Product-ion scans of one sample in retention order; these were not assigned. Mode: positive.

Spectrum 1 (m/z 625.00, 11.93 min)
100.0760 : 480
124.0873 : 329
201.0465 : 731
279.0938 : 733
301.0764 : 226
443.3347 : 270
457.3514 : 233
559.1310 : 999
560.1331 : 378
561.1291 : 271

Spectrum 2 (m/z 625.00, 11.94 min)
98.9616 : 320
100.0758 : 612
124.0875 : 454
201.0469 : 999
279.0935 : 974
443.3345 : 420
457.3507 : 350
487.3620 : 288
559.1313 : 577
603.4454 : 449

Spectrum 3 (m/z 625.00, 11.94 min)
98.9614 : 258
100.0762 : 661
124.0875 : 359
201.0466 : 975
279.0940 : 999
310.3110 : 273
443.3341 : 384
457.3519 : 295
487.3614 : 258
603.4450 : 737

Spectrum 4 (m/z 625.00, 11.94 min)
100.0761 : 605
124.0874 : 369
133.0867 : 296
201.0463 : 800
279.0946 : 805
310.3120 : 333
427.3405 : 281
443.3336 : 297
559.4191 : 374
603.4451 : 999

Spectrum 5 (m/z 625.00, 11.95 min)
100.0760 : 381
124.0874 : 232
201.0466 : 579
279.0933 : 556
310.3110 : 207
443.3331 : 225
515.3915 : 253
559.4176 : 447
603.4437 : 999
604.4476 : 301

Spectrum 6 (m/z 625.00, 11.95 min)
100.0761 : 298
201.0466 : 389
279.0938 : 380
427.3409 : 235
443.3348 : 175
471.3658 : 191
515.3921 : 259
559.4182 : 553
603.4443 : 999
604.4484 : 266

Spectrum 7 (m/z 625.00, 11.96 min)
100.0758 : 228
201.0465 : 386
279.0939 : 403
427.3400 : 307
471.3658 : 305
515.3922 : 421
559.4176 : 689
560.4217 : 183
603.4443 : 999
604.4472 : 295

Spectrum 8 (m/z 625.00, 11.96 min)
100.0761 : 228
201.0466 : 348
279.0937 : 345
427.3391 : 381
471.3653 : 441
515.3919 : 619
559.4180 : 846
560.4208 : 212
603.4438 : 999
604.4469 : 280

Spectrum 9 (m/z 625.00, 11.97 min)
201.0463 : 374
279.0943 : 386
383.3132 : 263
427.3398 : 557
471.3656 : 639
515.3921 : 814
559.4190 : 999
560.4217 : 239
603.4448 : 955
604.4489 : 290

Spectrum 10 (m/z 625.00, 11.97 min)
201.0468 : 309
279.0935 : 331
383.3119 : 269
427.3390 : 653
471.3652 : 885
515.3920 : 997
516.3949 : 243
559.4183 : 999
560.4214 : 269
603.4438 : 757

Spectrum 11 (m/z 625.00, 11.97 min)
201.0464 : 315
279.0942 : 302
383.3132 : 256
427.3393 : 718
471.3657 : 959
515.3920 : 999
516.3958 : 258
559.4180 : 847
560.4209 : 217
603.4436 : 509

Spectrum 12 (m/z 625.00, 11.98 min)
201.0467 : 281
279.0937 : 296
383.3138 : 213
427.3394 : 719
471.3656 : 999
472.3702 : 262
515.3922 : 952
516.3961 : 227
559.4183 : 675
603.4452 : 335

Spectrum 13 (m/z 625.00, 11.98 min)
201.0471 : 285
279.0936 : 287
383.3132 : 178
427.3389 : 692
471.3653 : 999
472.3701 : 244
515.3917 : 826
516.3956 : 205
559.4176 : 489
603.4453 : 210

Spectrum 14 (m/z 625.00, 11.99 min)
100.0759 : 188
201.0466 : 317
279.0939 : 335
383.3137 : 153
427.3392 : 705
471.3654 : 999
472.3686 : 247
515.3922 : 795
516.3960 : 186
559.4182 : 402

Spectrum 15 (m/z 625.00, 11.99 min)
100.0759 : 240
124.0866 : 154
201.0466 : 384
279.0935 : 398
427.3392 : 691
471.3655 : 999
472.3681 : 217
515.3917 : 723
516.3945 : 179
559.4191 : 307

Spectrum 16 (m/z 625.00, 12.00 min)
100.0764 : 350
124.0871 : 226
201.0465 : 573
279.0931 : 580
427.3391 : 714
443.3344 : 202
471.3652 : 999
472.3703 : 223
515.3919 : 632
559.4201 : 243

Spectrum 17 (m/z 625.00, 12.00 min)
100.0754 : 505
124.0881 : 347
201.0468 : 991
279.0932 : 999
427.3391 : 643
443.3344 : 300
457.3516 : 241
471.3658 : 951
515.3937 : 566
559.4204 : 242

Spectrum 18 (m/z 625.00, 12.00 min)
98.9622 : 277
100.0761 : 539
124.0873 : 392
201.0466 : 959
279.0938 : 999
427.3399 : 487
443.3344 : 326
457.3517 : 254
471.3655 : 655
515.3918 : 383

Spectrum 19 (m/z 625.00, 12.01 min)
98.9623 : 244
100.0756 : 538
124.0871 : 403
201.0464 : 903
279.0934 : 999
427.3382 : 315
443.3352 : 394
457.3494 : 258
471.3659 : 408
515.3934 : 220

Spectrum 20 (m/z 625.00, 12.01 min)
98.9618 : 289
100.0760 : 621
124.0874 : 436
201.0465 : 989
279.0932 : 999
399.3093 : 300
427.3405 : 269
443.3332 : 464
457.3506 : 350
471.3663 : 306

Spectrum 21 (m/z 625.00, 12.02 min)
98.9628 : 243
100.0759 : 538
124.0874 : 407
201.0466 : 995
279.0939 : 999
301.0777 : 269
399.3105 : 230
443.3362 : 368
457.3519 : 308
487.3607 : 227

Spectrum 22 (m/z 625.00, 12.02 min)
98.9619 : 227
100.0756 : 500
124.0876 : 366
201.0469 : 947
279.0931 : 999
301.0764 : 242
399.3092 : 196
443.3351 : 353
457.3513 : 248
487.3589 : 230

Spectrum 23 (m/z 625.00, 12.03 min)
98.9619 : 253
100.0757 : 497
124.0872 : 365
201.0470 : 873
279.0938 : 999
284.2935 : 231
301.0757 : 242
413.3241 : 224
443.3330 : 314
457.3495 : 273

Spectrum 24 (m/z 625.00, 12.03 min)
98.9614 : 271
100.0767 : 643
124.0866 : 372
201.0467 : 999
279.0938 : 939
284.2959 : 260
399.3101 : 221
443.3339 : 378
457.3506 : 283
487.3614 : 231

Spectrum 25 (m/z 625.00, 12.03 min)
98.9618 : 296
100.0756 : 577
124.0871 : 405
201.0467 : 890
279.0939 : 999
284.2953 : 251
301.0760 : 238
413.3235 : 240
443.3371 : 422
457.3496 : 274

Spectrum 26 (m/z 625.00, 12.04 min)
98.9614 : 191
100.0758 : 551
124.0873 : 386
201.0467 : 972
279.0941 : 999
301.0754 : 221
413.3249 : 212
443.3347 : 308
457.3499 : 260
487.3607 : 238

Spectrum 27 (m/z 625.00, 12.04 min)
98.9615 : 278
100.0761 : 588
124.0874 : 391
201.0464 : 964
279.0938 : 999
301.0770 : 226
413.3248 : 225
443.3343 : 402
457.3491 : 254
487.3603 : 235

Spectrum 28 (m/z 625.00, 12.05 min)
58.0287 : 291
69.9940 : 254
98.9622 : 393
100.0759 : 999
124.0873 : 390
201.0471 : 722
279.0936 : 810
301.0747 : 217
443.3370 : 311
487.3646 : 204

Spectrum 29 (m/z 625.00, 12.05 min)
98.9610 : 249
100.0761 : 613
124.0873 : 340
201.0462 : 961
279.0940 : 999
301.0768 : 213
399.3090 : 213
443.3358 : 367
457.3494 : 254
487.3594 : 257

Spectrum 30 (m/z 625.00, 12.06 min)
98.9613 : 260
100.0762 : 599
124.0869 : 393
201.0464 : 929
279.0939 : 999
399.3088 : 251
413.3242 : 200
443.3362 : 388
457.3509 : 270
487.3617 : 242

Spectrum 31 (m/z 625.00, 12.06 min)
100.0759 : 574
124.0868 : 405
201.0466 : 892
279.0938 : 999
301.0762 : 239
399.3080 : 219
443.3351 : 361
457.3502 : 265
487.3618 : 251
496.2939 : 229

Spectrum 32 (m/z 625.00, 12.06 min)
98.9625 : 235
100.0757 : 565
124.0871 : 418
201.0464 : 918
279.0933 : 999
413.3257 : 230
443.3337 : 332
457.3522 : 278
487.3616 : 245
496.2973 : 261

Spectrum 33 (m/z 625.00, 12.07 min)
98.9619 : 252
100.0760 : 651
124.0868 : 446
201.0463 : 896
279.0935 : 999
301.0761 : 222
443.3353 : 396
457.3498 : 250
487.3611 : 268
496.2949 : 265

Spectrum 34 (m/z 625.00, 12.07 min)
98.9621 : 257
100.0758 : 569
124.0873 : 400
201.0471 : 947
279.0939 : 999
399.3073 : 212
443.3350 : 351
457.3502 : 258
487.3604 : 206
496.2967 : 219

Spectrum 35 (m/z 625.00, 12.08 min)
98.9623 : 228
100.0757 : 641
124.0868 : 439
201.0474 : 972
279.0939 : 999
413.3269 : 266
443.3351 : 403
457.3507 : 298
487.3604 : 249
496.2953 : 220

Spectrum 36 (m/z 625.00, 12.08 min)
98.9618 : 263
100.0758 : 569
124.0877 : 417
201.0464 : 925
279.0936 : 999
301.0755 : 235
413.3240 : 261
443.3347 : 389
457.3496 : 305
487.3622 : 275

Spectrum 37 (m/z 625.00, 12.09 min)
98.9622 : 232
100.0757 : 509
124.0873 : 331
201.0469 : 999
279.0940 : 978
301.0763 : 219
399.3104 : 189
443.3353 : 364
457.3503 : 277
487.3605 : 211

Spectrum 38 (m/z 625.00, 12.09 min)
98.9621 : 216
100.0763 : 566
124.0876 : 404
201.0466 : 858
279.0945 : 999
301.0753 : 212
399.3091 : 181
443.3344 : 302
457.3501 : 263
487.3600 : 186

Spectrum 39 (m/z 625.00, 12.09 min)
98.9622 : 283
100.0760 : 681
124.0872 : 511
201.0467 : 999
279.0942 : 977
399.3081 : 245
413.3242 : 243
443.3351 : 407
457.3524 : 369
487.3592 : 302

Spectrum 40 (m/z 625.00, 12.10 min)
98.9628 : 236
100.0760 : 594
124.0873 : 470
201.0467 : 978
279.0941 : 999
399.3098 : 293
413.3230 : 215
443.3340 : 405
457.3505 : 299
487.3611 : 250

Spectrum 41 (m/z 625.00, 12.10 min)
98.9619 : 196
100.0758 : 533
124.0873 : 444
201.0468 : 934
279.0935 : 999
399.3063 : 191
413.3248 : 215
443.3343 : 364
457.3496 : 264
487.3602 : 226

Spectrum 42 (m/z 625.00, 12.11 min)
98.9612 : 177
100.0762 : 526
124.0870 : 348
201.0467 : 999
279.0938 : 899
399.3082 : 218
413.3228 : 191
443.3347 : 354
457.3512 : 290
487.3619 : 228

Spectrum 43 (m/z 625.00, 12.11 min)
98.9627 : 217
100.0764 : 512
124.0871 : 386
201.0471 : 957
279.0938 : 999
301.0759 : 216
399.3083 : 213
443.3351 : 372
457.3502 : 260
487.3599 : 203

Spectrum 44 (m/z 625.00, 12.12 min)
98.9623 : 206
100.0762 : 551
124.0872 : 414
201.0474 : 999
279.0938 : 907
399.3084 : 178
413.3218 : 169
443.3357 : 320
457.3505 : 246
487.3617 : 199

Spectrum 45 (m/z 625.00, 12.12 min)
98.9625 : 246
100.0761 : 516
124.0871 : 388
201.0466 : 999
279.0938 : 917
399.3113 : 224
413.3243 : 237
443.3339 : 388
457.3501 : 235
487.3594 : 224

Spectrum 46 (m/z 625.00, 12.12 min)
100.0760 : 487
124.0877 : 379
201.0469 : 999
279.0941 : 959
301.0771 : 209
399.3095 : 225
413.3239 : 194
443.3343 : 346
457.3507 : 266
487.3610 : 210

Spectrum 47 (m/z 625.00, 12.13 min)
98.9617 : 213
100.0756 : 595
124.0877 : 487
201.0466 : 999
279.0931 : 977
301.0766 : 238
413.3265 : 208
443.3345 : 390
457.3510 : 299
487.3617 : 306

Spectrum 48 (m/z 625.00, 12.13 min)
98.9619 : 219
100.0761 : 642
124.0877 : 408
201.0459 : 858
279.0935 : 999
399.3103 : 200
413.3238 : 246
443.3351 : 359
457.3520 : 270
487.3606 : 265

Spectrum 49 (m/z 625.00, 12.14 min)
98.9620 : 212
100.0758 : 508
124.0870 : 357
201.0464 : 916
279.0936 : 999
301.0767 : 199
443.3350 : 314
457.3515 : 268
469.0818 : 219
487.3630 : 219

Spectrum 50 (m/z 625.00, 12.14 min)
100.0759 : 533
124.0871 : 404
201.0465 : 964
279.0945 : 999
413.3242 : 232
443.3339 : 407
457.3488 : 249
469.0822 : 347
487.3595 : 232
571.1129 : 242

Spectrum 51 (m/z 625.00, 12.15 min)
100.0760 : 597
124.0872 : 416
201.0469 : 929
279.0936 : 999
319.3008 : 259
443.3355 : 372
457.3512 : 267
469.0833 : 453
487.3617 : 237
571.1133 : 310

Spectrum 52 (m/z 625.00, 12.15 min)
100.0760 : 495
124.0872 : 357
201.0467 : 999
279.0941 : 991
319.3008 : 236
443.3345 : 380
457.3508 : 238
469.0825 : 366
522.5990 : 213
571.1130 : 254

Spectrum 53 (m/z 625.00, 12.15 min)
100.0764 : 617
124.0874 : 415
201.0474 : 959
279.0943 : 999
301.0771 : 252
443.3350 : 354
469.0829 : 341
487.3614 : 265
522.5976 : 480
571.1130 : 289

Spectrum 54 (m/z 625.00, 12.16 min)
100.0759 : 575
124.0870 : 383
201.0469 : 999
279.0941 : 866
413.3231 : 197
443.3356 : 342
457.3487 : 186
487.3613 : 244
522.5981 : 913
523.6014 : 260

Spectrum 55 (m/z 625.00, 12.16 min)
100.0760 : 362
124.0876 : 265
201.0464 : 721
279.0937 : 715
443.3349 : 248
457.3500 : 162
487.3627 : 155
522.5972 : 999
523.6018 : 359
606.3956 : 157

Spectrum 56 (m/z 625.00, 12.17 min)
100.0763 : 297
124.0874 : 218
201.0471 : 597
279.0934 : 535
443.3344 : 188
457.3501 : 138
487.3616 : 147
522.5974 : 999
523.6014 : 343
606.3932 : 173

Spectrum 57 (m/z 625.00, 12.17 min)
100.0760 : 263
124.0875 : 188
201.0466 : 494
279.0938 : 570
301.0759 : 130
443.3339 : 159
522.5977 : 999
523.6014 : 315
606.3953 : 199
606.8951 : 122

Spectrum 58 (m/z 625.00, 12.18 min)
100.0763 : 264
124.0872 : 218
201.0469 : 496
279.0936 : 509
443.3341 : 168
522.5976 : 999
523.6006 : 348
584.3812 : 149
606.3943 : 364
606.8948 : 202

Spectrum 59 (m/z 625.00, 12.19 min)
100.0759 : 272
124.0869 : 200
201.0464 : 502
279.0935 : 546
443.3347 : 157
522.5970 : 999
523.6011 : 323
584.3810 : 211
606.3939 : 339
606.8957 : 229

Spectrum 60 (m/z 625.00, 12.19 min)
100.0757 : 314
124.0871 : 238
201.0467 : 630
279.0939 : 556
443.3352 : 218
522.5981 : 999
523.6000 : 299
584.3815 : 331
606.3959 : 474
606.8957 : 293

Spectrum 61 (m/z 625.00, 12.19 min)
100.0760 : 402
124.0873 : 299
201.0471 : 690
279.0940 : 770
522.5980 : 999
523.6027 : 350
584.3835 : 470
584.8827 : 277
606.3949 : 510
606.8956 : 260

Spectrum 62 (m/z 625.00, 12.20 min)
100.0760 : 451
124.0874 : 395
201.0464 : 907
279.0938 : 974
522.5971 : 999
562.3681 : 340
584.3809 : 724
584.8822 : 410
606.3950 : 477
606.8958 : 359

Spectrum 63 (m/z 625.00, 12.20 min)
100.0756 : 566
124.0868 : 425
201.0467 : 999
279.0937 : 983
443.3331 : 320
522.5975 : 976
562.3678 : 565
584.3810 : 742
584.8845 : 527
606.3945 : 410

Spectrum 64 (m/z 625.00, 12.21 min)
100.0758 : 503
124.0870 : 334
201.0468 : 883
279.0941 : 999
443.3355 : 333
522.5965 : 753
562.3690 : 582
562.8693 : 353
584.3801 : 636
584.8828 : 386

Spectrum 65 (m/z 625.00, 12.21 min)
100.0760 : 552
124.0878 : 452
201.0463 : 983
279.0937 : 999
443.3343 : 422
522.5976 : 719
540.3561 : 389
562.3680 : 770
562.8698 : 386
584.3811 : 584

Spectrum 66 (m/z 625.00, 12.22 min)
100.0755 : 512
124.0874 : 394
201.0467 : 990
279.0934 : 999
443.3350 : 364
522.5981 : 503
540.3569 : 405
562.3682 : 630
562.8700 : 383
584.3826 : 389

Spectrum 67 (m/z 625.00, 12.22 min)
100.0763 : 589
124.0877 : 372
201.0464 : 909
279.0934 : 999
443.3351 : 359
522.5972 : 456
540.3546 : 500
562.3691 : 605
562.8695 : 348
584.3821 : 264

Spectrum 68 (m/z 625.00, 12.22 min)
100.0758 : 542
124.0877 : 430
201.0465 : 979
279.0939 : 999
443.3359 : 404
518.3441 : 274
522.5978 : 362
540.3551 : 586
540.8573 : 311
562.3685 : 512

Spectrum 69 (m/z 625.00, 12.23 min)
100.0758 : 577
124.0873 : 439
201.0464 : 999
279.0941 : 968
443.3354 : 422
518.3424 : 377
522.5983 : 370
540.3554 : 608
540.8582 : 319
562.3679 : 337

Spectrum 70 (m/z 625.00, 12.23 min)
100.0760 : 489
124.0872 : 337
201.0466 : 999
279.0934 : 919
443.3330 : 310
457.3505 : 232
518.3425 : 384
522.5967 : 285
540.3557 : 472
540.8553 : 225

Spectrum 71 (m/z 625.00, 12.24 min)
100.0758 : 612
124.0870 : 407
201.0464 : 977
279.0930 : 999
443.3329 : 414
457.3491 : 278
487.3617 : 267
518.3419 : 477
522.5964 : 301
540.3533 : 460

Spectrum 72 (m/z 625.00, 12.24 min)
100.0760 : 546
124.0870 : 420
201.0463 : 999
279.0935 : 995
399.3077 : 232
443.3336 : 399
457.3490 : 250
496.3276 : 247
518.3416 : 451
540.3560 : 297

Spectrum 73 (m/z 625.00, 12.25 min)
100.0760 : 517
124.0864 : 341
201.0466 : 978
279.0937 : 999
443.3341 : 341
457.3500 : 211
487.3596 : 217
496.3277 : 235
518.3434 : 389
518.8435 : 205

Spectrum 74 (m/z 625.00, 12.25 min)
98.9625 : 209
100.0761 : 560
124.0881 : 424
201.0465 : 981
279.0940 : 999
443.3353 : 399
457.3498 : 230
487.3611 : 237
496.3274 : 326
518.3419 : 317

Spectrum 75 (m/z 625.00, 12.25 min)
100.0759 : 650
124.0869 : 440
201.0467 : 994
279.0936 : 999
399.3088 : 237
443.3353 : 355
457.3509 : 293
487.3615 : 280
496.3282 : 362
518.3419 : 251

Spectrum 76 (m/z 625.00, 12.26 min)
100.0759 : 598
124.0875 : 468
201.0466 : 999
207.0331 : 230
279.0939 : 960
399.3082 : 222
443.3340 : 397
457.3493 : 259
487.3599 : 246
496.3294 : 330

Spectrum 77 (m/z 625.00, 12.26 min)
98.9626 : 193
100.0756 : 523
124.0871 : 405
201.0468 : 999
279.0934 : 918
399.3098 : 196
443.3332 : 341
474.3183 : 218
487.3616 : 228
496.3285 : 242

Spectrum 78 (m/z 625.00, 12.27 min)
100.0761 : 488
124.0869 : 322
201.0465 : 856
279.0934 : 999
301.0753 : 187
399.3090 : 174
413.3237 : 151
443.3343 : 287
457.3517 : 221
487.3607 : 177

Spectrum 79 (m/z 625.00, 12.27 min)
100.0762 : 601
124.0876 : 473
201.0462 : 956
279.0937 : 999
301.0766 : 198
399.3090 : 226
413.3233 : 196
443.3346 : 360
457.3501 : 241
487.3600 : 231

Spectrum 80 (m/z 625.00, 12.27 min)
98.9622 : 214
100.0761 : 635
124.0868 : 440
201.0464 : 999
279.0935 : 992
301.0757 : 199
413.3248 : 197
443.3338 : 436
457.3508 : 239
487.3616 : 266

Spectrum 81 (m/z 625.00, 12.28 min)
98.9627 : 183
100.0763 : 599
124.0871 : 425
201.0462 : 999
279.0930 : 967
399.3087 : 211
413.3241 : 190
443.3339 : 327
457.3495 : 227
487.3607 : 221

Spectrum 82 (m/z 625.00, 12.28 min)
98.9618 : 176
100.0761 : 506
124.0870 : 399
201.0464 : 945
279.0938 : 999
399.3079 : 184
413.3215 : 190
443.3344 : 308
457.3490 : 207
487.3600 : 205

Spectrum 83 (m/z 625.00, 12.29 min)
100.0755 : 495
124.0872 : 375
201.0464 : 883
279.0932 : 999
301.0765 : 194
399.3089 : 225
413.3231 : 160
443.3344 : 387
457.3492 : 205
487.3594 : 239

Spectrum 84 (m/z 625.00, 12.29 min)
98.9612 : 199
100.0757 : 574
124.0867 : 387
201.0464 : 984
279.0930 : 999
399.3094 : 224
413.3249 : 175
443.3334 : 404
457.3486 : 182
487.3631 : 236

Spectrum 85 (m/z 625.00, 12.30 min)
98.9616 : 155
100.0762 : 570
124.0868 : 423
201.0464 : 999
279.0931 : 931
399.3081 : 206
413.3232 : 185
443.3342 : 292
457.3507 : 221
487.3600 : 254

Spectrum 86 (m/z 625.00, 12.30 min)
100.0759 : 592
124.0871 : 432
201.0465 : 999
279.0934 : 961
280.0982 : 176
399.3092 : 179
413.3229 : 181
443.3336 : 364
457.3488 : 252
487.3635 : 210

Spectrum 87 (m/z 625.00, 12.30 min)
100.0758 : 558
124.0868 : 398
201.0464 : 999
279.0930 : 985
301.0751 : 178
399.3083 : 217
413.3247 : 217
443.3323 : 337
457.3500 : 257
487.3627 : 231

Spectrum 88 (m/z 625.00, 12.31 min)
98.9617 : 186
100.0755 : 520
124.0869 : 372
201.0462 : 934
279.0938 : 999
301.0764 : 168
399.3093 : 186
443.3341 : 323
457.3492 : 232
487.3587 : 213

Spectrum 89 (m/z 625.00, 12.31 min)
98.9620 : 162
100.0756 : 512
124.0872 : 436
201.0464 : 983
279.0930 : 999
399.3103 : 214
413.3218 : 177
443.3337 : 339
457.3505 : 258
487.3602 : 246

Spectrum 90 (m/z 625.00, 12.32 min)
98.9623 : 181
100.0759 : 564
124.0870 : 392
201.0462 : 999
279.0935 : 984
280.0977 : 192
399.3073 : 196
443.3340 : 364
457.3504 : 252
487.3616 : 233

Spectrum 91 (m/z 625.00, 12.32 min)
100.0756 : 609
124.0872 : 483
201.0464 : 963
279.0934 : 999
301.0757 : 174
399.3102 : 200
413.3234 : 225
443.3339 : 365
457.3508 : 274
487.3616 : 234

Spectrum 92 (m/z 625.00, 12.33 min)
100.0762 : 571
124.0867 : 327
201.0467 : 934
279.0934 : 999
301.0763 : 189
399.3087 : 202
413.3260 : 182
443.3347 : 332
457.3479 : 202
487.3607 : 218

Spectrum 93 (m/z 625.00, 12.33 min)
100.0755 : 465
124.0871 : 353
201.0463 : 999
279.0929 : 979
280.0979 : 162
301.0748 : 196
399.3083 : 185
443.3333 : 266
457.3509 : 171
487.3606 : 227

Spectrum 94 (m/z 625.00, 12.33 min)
98.9611 : 184
100.0757 : 504
124.0867 : 344
201.0461 : 943
279.0927 : 999
301.0755 : 197
399.3078 : 209
443.3329 : 280
457.3488 : 231
487.3590 : 188

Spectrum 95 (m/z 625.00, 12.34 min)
100.0758 : 448
124.0878 : 361
201.0462 : 870
279.0932 : 999
301.0753 : 158
399.3088 : 164
413.3242 : 155
443.3342 : 287
457.3480 : 159
487.3609 : 191

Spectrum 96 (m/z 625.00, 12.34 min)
100.0760 : 580
124.0871 : 414
201.0466 : 964
279.0931 : 999
399.3082 : 196
413.3243 : 167
443.3329 : 351
457.3499 : 217
487.3607 : 207
617.4595 : 219

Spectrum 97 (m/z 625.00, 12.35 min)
100.0755 : 545
124.0868 : 395
201.0464 : 999
279.0933 : 888
399.3096 : 181
443.3325 : 293
457.3506 : 217
487.3606 : 207
550.6296 : 183
617.4598 : 303

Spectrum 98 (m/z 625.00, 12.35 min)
100.0760 : 593
124.0870 : 435
201.0467 : 932
279.0931 : 999
399.3086 : 213
443.3341 : 368
457.3507 : 277
487.3610 : 220
550.6291 : 202
617.4594 : 435

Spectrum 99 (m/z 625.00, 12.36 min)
100.0759 : 520
124.0866 : 384
201.0461 : 999
279.0934 : 920
399.3082 : 186
443.3341 : 332
457.3494 : 248
487.3611 : 215
573.4322 : 268
617.4592 : 443

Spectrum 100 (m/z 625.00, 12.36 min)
100.0761 : 640
124.0863 : 397
201.0462 : 999
279.0932 : 936
443.3342 : 385
457.3504 : 249
529.4074 : 271
550.6287 : 278
573.4343 : 454
617.4610 : 581

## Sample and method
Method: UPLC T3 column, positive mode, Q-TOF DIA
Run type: blank
Study: CoverCrop RootExudates LCMS/MS DIA
Keywords: cover crops, root exudates
